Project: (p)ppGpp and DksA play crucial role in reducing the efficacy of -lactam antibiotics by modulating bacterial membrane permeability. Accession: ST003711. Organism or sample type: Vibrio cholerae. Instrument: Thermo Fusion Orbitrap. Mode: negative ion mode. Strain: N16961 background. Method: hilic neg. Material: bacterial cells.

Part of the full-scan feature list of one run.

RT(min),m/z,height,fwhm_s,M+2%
2.68,292.926,1.1e4,11,-
2.68,194.987,8.9e3,12,-
2.68,311.050,8.2e3,14,-
2.68,523.109,8.0e3,23,-
2.68,414.972,7.1e3,14,-
2.68,366.180,6.5e3,11,-
2.68,203.019,5.3e3,12,-
2.71,132.012,3.4e4,12,-
2.71,390.928,3.2e4,25,-
2.71,185.057,3.0e4,9,-
2.71,392.925,2.1e4,21,-
2.71,466.857,1.1e4,18,-
2.71,376.082,9.6e3,7,-
2.71,400.956,9.0e3,12,-
2.71,328.079,7.8e3,18,-
2.71,607.999,7.1e3,23,-
2.71,402.128,6.8e3,14,-
2.71,652.697,6.6e3,19,-
2.71,504.831,6.5e3,19,-
2.71,294.050,6.5e3,11,-
2.71,197.057,6.4e3,9,-
2.71,285.783,6.4e3,21,-
2.71,246.070,6.0e3,19,-
2.74,322.154,2.4e4,9,-
2.74,265.120,9.8e3,7,-
2.74,426.904,9.3e3,21,-
2.74,259.816,8.8e3,25,-
2.74,209.854,5.1e3,27,-
2.77,155.035,4.0e4,7,-
2.77,91.004,2.1e4,20,-
2.77,398.028,1.2e4,30,-
2.77,202.987,1.1e4,25,-
2.77,161.009,9.1e3,35,-
2.77,111.045,9.1e3,12,-
2.77,507.937,6.1e3,25,-
2.77,201.113,6.0e3,30,-
2.77,400.025,5.2e3,16,-
2.80,199.805,3.8e4,35,-
2.80,153.868,3.5e4,20,-
2.80,155.865,2.1e4,20,-
2.80,377.183,5.2e3,11,-
2.83,497.888,5.8e4,7,-
2.83,541.190,5.2e4,7,-
2.83,495.891,4.9e4,7,-
2.83,316.188,4.8e4,11,-
2.83,332.052,4.7e4,7,-
2.83,571.821,3.5e4,7,-
2.83,434.935,3.3e4,9,-
2.83,384.003,3.0e4,7,-
2.83,436.932,2.8e4,9,-
2.83,499.886,2.6e4,7,-
2.83,386.000,2.3e4,9,-
2.83,573.818,2.3e4,7,-
2.83,425.953,2.3e4,7,-
2.83,569.824,2.1e4,7,-
2.83,309.095,2.1e4,28,-
2.83,375.045,2.1e4,7,-
2.83,405.985,2.0e4,7,-
2.83,407.982,1.9e4,7,-
2.83,356.018,1.8e4,7,-
2.83,481.914,1.7e4,7,-
2.83,645.754,1.6e4,7,-
2.83,647.751,1.5e4,7,-
2.83,479.917,1.5e4,7,-
2.83,130.051,1.4e4,18,-
2.83,555.847,1.4e4,9,-
2.83,354.019,1.4e4,7,-
2.83,356.096,1.4e4,7,-
2.83,629.780,1.1e4,9,-
2.83,553.850,8.4e3,7,-
2.83,112.988,8.0e3,69,-
2.86,303.064,1.6e4,11,-
2.86,719.686,1.4e4,7,-
2.86,401.241,1.1e4,14,-
2.86,371.230,1.0e4,21,-
2.86,631.776,8.0e3,7,-
2.86,335.040,6.7e3,11,-
2.86,352.165,6.5e3,9,-
2.86,123.902,5.9e3,30,-
2.86,380.889,5.5e3,25,-
2.86,122.033,5.4e3,23,-
2.89,118.931,5.0e4,21,-
2.89,329.085,3.6e4,7,-
2.89,255.822,3.2e4,27,-
2.89,287.055,3.2e4,9,-
2.89,257.819,3.2e4,27,-
2.89,135.921,2.9e4,21,-
2.89,326.209,2.1e4,14,-
2.89,281.055,2.0e4,9,-
2.89,390.204,1.9e4,11,-
2.89,120.928,1.8e4,20,-
2.89,162.042,1.8e4,21,-
2.89,393.191,1.7e4,7,-
2.89,410.624,1.5e4,5,-
2.89,225.098,1.5e4,21,-
2.89,133.014,1.5e4,14,-
2.89,102.957,1.4e4,18,-
2.89,245.078,1.3e4,23,-
2.89,289.053,1.2e4,7,-
2.89,632.422,1.2e4,9,-
2.89,325.011,1.0e4,18,-
2.89,185.046,9.7e3,34,-
2.89,185.155,9.2e3,211,-
2.89,540.518,8.7e3,7,-
2.89,227.033,6.9e3,34,-
2.89,175.061,5.6e3,18,-
2.89,141.056,5.6e3,34,-
2.89,349.056,5.6e3,9,-
2.89,361.713,5.4e3,11,-
2.92,165.077,4.7e4,23,-
2.92,422.328,4.2e4,9,-
2.92,71.014,3.4e4,23,-
2.92,99.009,3.3e4,9,-
2.92,195.051,3.2e4,20,-
2.92,199.038,2.6e4,12,-
2.92,126.017,1.6e4,35,-
2.92,452.141,1.5e4,9,-
2.92,100.040,1.3e4,14,-
2.92,322.141,1.1e4,7,-
2.92,164.058,1.0e4,27,-
2.95,332.183,5.1e4,7,-
2.95,387.225,3.9e4,9,-
2.95,88.040,3.5e4,9,-
2.95,144.030,3.5e4,11,-
2.95,396.151,3.4e4,5,-
2.95,362.172,2.8e4,7,-
2.95,197.009,2.4e4,9,-
2.95,338.149,1.7e4,7,-
2.95,397.246,1.3e4,9,-
2.95,390.294,9.4e3,181,-
2.95,170.046,7.4e3,12,-
2.95,108.021,6.1e3,32,-
2.98,272.162,6.1e4,9,-
2.98,444.247,6.0e4,7,-
2.98,161.045,5.8e4,7,-
2.98,485.273,5.8e4,5,-
2.98,261.125,4.4e4,7,-
2.98,171.030,3.7e4,7,-
2.98,324.133,3.3e4,7,-
2.98,430.231,2.9e4,7,-
2.98,292.130,2.9e4,7,-
2.98,458.262,2.6e4,7,-
2.98,421.110,2.5e4,11,-
2.98,312.193,2.4e4,7,-
2.98,85.029,2.4e4,12,-
2.98,163.061,2.2e4,16,-
2.98,414.236,2.1e4,7,-
2.98,99.045,2.0e4,9,-
2.98,202.072,2.0e4,11,-
2.98,143.035,1.7e4,7,-
2.98,127.076,1.7e4,11,-
2.98,147.030,1.4e4,5,-
2.98,454.267,1.3e4,9,-
2.98,308.138,1.1e4,7,-
2.98,172.061,9.6e3,14,-
2.98,232.119,9.4e3,9,-
2.98,192.052,7.8e3,27,-
2.98,112.040,5.7e3,30,-
3.01,209.067,6.1e4,20,-
3.01,304.152,5.8e4,9,-
3.01,329.183,5.7e4,7,-
3.01,132.030,5.6e4,7,-
3.01,355.088,5.2e4,9,-
3.01,358.998,4.6e4,7,-
3.01,151.026,3.8e4,16,-
3.01,113.024,3.6e4,32,-
3.01,345.178,3.6e4,7,-
3.01,315.168,3.2e4,12,-
3.01,328.188,3.2e4,7,-
3.01,314.172,3.1e4,7,-
3.01,457.267,2.9e4,11,-
3.01,313.079,2.9e4,7,-
3.01,284.066,2.6e4,5,-
3.01,203.104,2.6e4,7,-
3.01,103.004,2.5e4,30,-
3.01,203.965,2.3e4,7,-
3.01,159.030,2.1e4,12,-
3.01,294.123,2.0e4,9,-
3.01,199.969,1.7e4,9,-
3.01,471.283,1.7e4,11,-
3.01,389.204,1.6e4,7,-
3.01,393.044,1.5e4,7,-
3.01,156.067,1.3e4,12,-
3.01,158.046,1.3e4,9,-
3.01,275.018,1.3e4,12,-
3.01,173.045,1.1e4,14,-
3.01,72.993,1.0e4,21,-
3.01,423.262,9.4e3,7,-
3.01,443.251,9.4e3,11,-
3.01,278.115,9.2e3,9,-
3.01,158.912,8.0e3,23,-
3.01,221.093,7.9e3,12,-
3.01,148.007,7.8e3,9,-
3.01,113.035,6.9e3,20,-
3.03,301.152,4.7e4,7,-
3.03,243.028,3.5e4,11,-
3.03,406.199,2.9e4,7,-
3.03,332.162,2.8e4,9,-
3.03,323.089,2.6e4,7,-
3.03,341.027,2.5e4,7,-
3.03,319.045,2.3e4,9,-
3.03,252.970,2.0e4,14,-
3.03,453.127,2.0e4,7,-
3.03,332.078,2.0e4,16,-
3.03,432.931,1.9e4,7,-
3.03,321.023,1.5e4,9,-
3.03,212.075,9.0e3,32,-
3.03,276.966,8.5e3,14,-
3.03,125.035,8.3e3,218,-
3.03,326.188,7.9e3,43,-
3.03,141.092,7.8e3,222,-
3.03,160.911,6.0e3,32,-
3.03,111.009,5.4e3,21,-
3.06,173.057,5.7e4,9,-
3.06,250.973,5.7e4,18,-
3.06,142.051,3.0e4,14,-
3.06,178.952,3.0e4,12,-
3.06,141.924,2.6e4,115,-
3.06,127.040,2.5e4,9,-
3.06,277.992,2.4e4,14,-
3.06,375.131,2.0e4,25,-
3.06,490.162,1.3e4,9,-
3.06,234.999,1.3e4,14,-
3.06,135.045,1.2e4,163,-
3.06,324.906,1.2e4,14,-
3.06,435.152,1.2e4,18,-
3.06,400.836,1.2e4,14,-
3.06,398.839,1.1e4,14,-
3.06,326.903,1.1e4,12,-
3.06,180.949,1.1e4,9,-
3.06,177.092,1.0e4,170,-
3.06,207.051,9.9e3,14,-
3.06,474.768,8.6e3,11,-
3.06,223.082,8.5e3,25,-
3.06,402.833,6.7e3,11,-
3.06,158.127,6.4e3,206,-
3.06,169.877,5.6e3,21,-
3.09,293.176,4.9e4,172,-
3.09,260.762,3.2e4,11,-
3.09,408.627,2.6e4,9,-
3.09,241.217,2.6e4,82,-
3.09,112.896,2.5e4,14,-
3.09,482.560,2.5e4,9,-
3.09,480.562,2.5e4,9,-
3.09,297.153,2.4e4,30,-
3.09,98.967,2.3e4,12,-
3.09,484.557,2.2e4,7,-
3.09,230.115,2.1e4,7,-
3.09,556.299,1.8e4,9,-
3.09,87.045,1.7e4,50,-
3.09,467.244,1.6e4,23,-
3.09,117.929,1.6e4,12,-
3.09,410.624,1.5e4,9,-
3.09,464.588,1.5e4,7,-
3.09,404.632,1.5e4,7,-
3.09,372.214,1.4e4,16,-
3.09,540.518,1.4e4,7,-
3.09,134.943,1.4e4,32,-
3.09,262.018,1.3e4,14,-
3.09,279.233,1.2e4,48,-
3.09,413.105,1.2e4,16,-
3.09,255.089,1.1e4,23,-
3.09,285.783,1.1e4,9,-
3.09,361.714,1.0e4,7,-
3.09,121.944,1.0e4,14,-
3.09,162.978,9.5e3,9,-
3.09,262.759,9.4e3,7,-
3.09,244.787,9.1e3,7,-
3.09,227.033,8.5e3,12,-
3.09,96.009,8.4e3,27,-
3.09,262.060,8.3e3,7,-
3.09,380.889,7.4e3,105,-
3.09,96.922,7.4e3,11,-
3.09,244.982,7.2e3,87,-
3.09,151.040,7.0e3,67,-
3.09,348.925,6.7e3,27,-
3.09,257.240,6.6e3,28,-
3.09,708.351,6.5e3,7,-
3.09,227.005,5.8e3,35,-
3.12,135.921,5.1e4,11,-
3.12,284.268,4.6e4,208,-
3.12,242.044,4.4e4,9,-
3.12,182.834,4.0e4,12,-
3.12,330.700,4.0e4,9,-
3.12,411.108,3.9e4,12,-
3.12,247.170,3.9e4,184,-
3.12,94.925,3.9e4,11,-
3.12,507.221,3.2e4,9,-
3.12,119.947,2.9e4,11,-
3.12,242.985,2.4e4,25,-
3.12,296.100,2.3e4,14,-
3.12,314.726,2.1e4,9,-
3.12,242.790,1.9e4,11,-
3.12,146.966,1.7e4,9,-
3.12,191.108,1.7e4,110,-
3.12,215.033,1.5e4,9,-
3.12,240.793,1.5e4,9,-
3.12,162.940,1.4e4,11,-
3.12,466.585,1.4e4,7,-
3.12,137.918,1.4e4,16,-
3.12,269.249,1.4e4,121,-
3.12,417.322,1.3e4,60,-
3.12,173.093,1.3e4,12,-
3.12,359.716,1.3e4,9,-
3.12,226.083,9.9e3,23,-
3.12,322.081,9.6e3,23,-
3.12,406.950,8.1e3,27,-
3.12,616.448,7.5e3,7,-
3.12,283.786,7.5e3,7,-
3.12,382.886,6.9e3,51,-
3.12,112.999,6.8e3,105,-
3.15,182.057,5.2e4,9,-
3.15,155.002,5.1e4,140,-
3.15,205.160,2.7e4,41,-
3.15,257.089,2.0e4,20,-
3.15,320.085,1.5e4,11,-
3.15,224.057,1.3e4,16,-
3.15,191.056,1.1e4,14,-
3.15,139.975,8.9e3,23,-
3.15,222.968,8.8e3,19,-
3.15,346.928,7.4e3,142,-
3.15,293.003,7.4e3,25,-
3.15,286.105,7.0e3,25,-
3.15,416.848,6.6e3,14,-
3.15,357.105,5.2e3,16,-
3.15,243.006,5.1e3,30,-
3.18,450.915,3.8e4,27,-
3.18,488.871,3.7e4,27,-
3.18,452.913,3.6e4,27,-
3.18,564.801,2.0e4,9,-
3.18,492.866,2.0e4,9,-
3.18,472.897,1.3e4,7,-
3.18,562.804,1.2e4,7,-
3.18,566.798,1.2e4,14,-
3.18,526.845,1.1e4,11,-
3.18,638.734,1.0e4,9,-
3.18,434.942,7.7e3,30,-
3.18,548.827,7.5e3,14,-
3.18,441.958,7.3e3,41,-
3.18,254.968,6.1e3,21,-
3.18,337.089,5.7e3,7,-
3.21,490.869,3.8e4,25,-
3.21,398.965,2.1e4,39,-
3.21,418.933,1.7e4,32,-
3.21,400.962,1.6e4,39,-
3.21,454.910,1.4e4,25,-
3.21,474.895,1.1e4,19,-
3.21,868.859,1.1e4,18,-
3.21,301.141,8.4e3,16,-
3.21,832.883,7.6e3,34,-
3.21,108.021,6.0e3,50,-
3.24,445.121,2.9e4,34,-
3.24,347.000,9.2e3,35,-
3.24,720.000,8.7e3,28,-
3.24,506.970,5.8e3,35,-
3.27,267.022,1.7e4,18,-
3.27,646.068,1.3e4,32,-
3.27,669.043,1.0e4,32,-
3.27,300.182,6.9e3,7,-
3.27,508.929,6.5e3,34,-
3.30,449.012,3.4e4,35,-
3.30,373.100,2.1e4,34,-
3.30,667.046,1.6e4,34,-
3.30,953.101,1.2e4,30,-
3.30,522.945,1.1e4,37,-
3.30,760.947,9.8e3,32,-
3.30,742.976,8.8e3,28,-
3.30,721.978,8.4e3,32,-
3.30,870.856,5.9e3,21,-
3.30,514.913,5.9e3,35,-
3.33,593.113,2.1e4,32,-
3.33,671.088,2.0e4,32,-
3.33,915.123,1.7e4,28,-
3.33,756.952,1.5e4,35,-
3.33,705.002,1.3e4,35,-
3.33,483.148,1.2e4,12,-
3.33,185.057,1.2e4,14,-
3.33,440.981,1.1e4,37,-
3.36,160.061,4.7e4,9,-
3.36,335.061,3.5e4,35,-
3.36,424.968,3.5e4,37,49
3.36,254.080,2.7e4,9,-
3.36,722.973,2.6e4,35,-
3.36,438.983,2.5e4,37,-
3.36,720.994,2.3e4,35,-
3.36,267.019,1.7e4,14,-
3.36,731.004,1.1e4,30,-
3.36,794.908,9.2e3,21,-
3.36,267.119,9.1e3,19,-
3.36,595.110,7.7e3,30,-
3.36,724.970,7.6e3,34,-
3.36,658.075,6.7e3,25,-
3.36,350.080,6.5e3,30,-
3.36,655.114,6.3e3,27,-
3.36,342.003,5.7e3,32,-
3.36,705.019,5.4e3,25,-
3.36,110.025,5.1e3,19,-
3.39,645.064,5.7e4,34,-
3.39,720.975,3.6e4,34,-
3.39,718.997,2.3e4,34,-
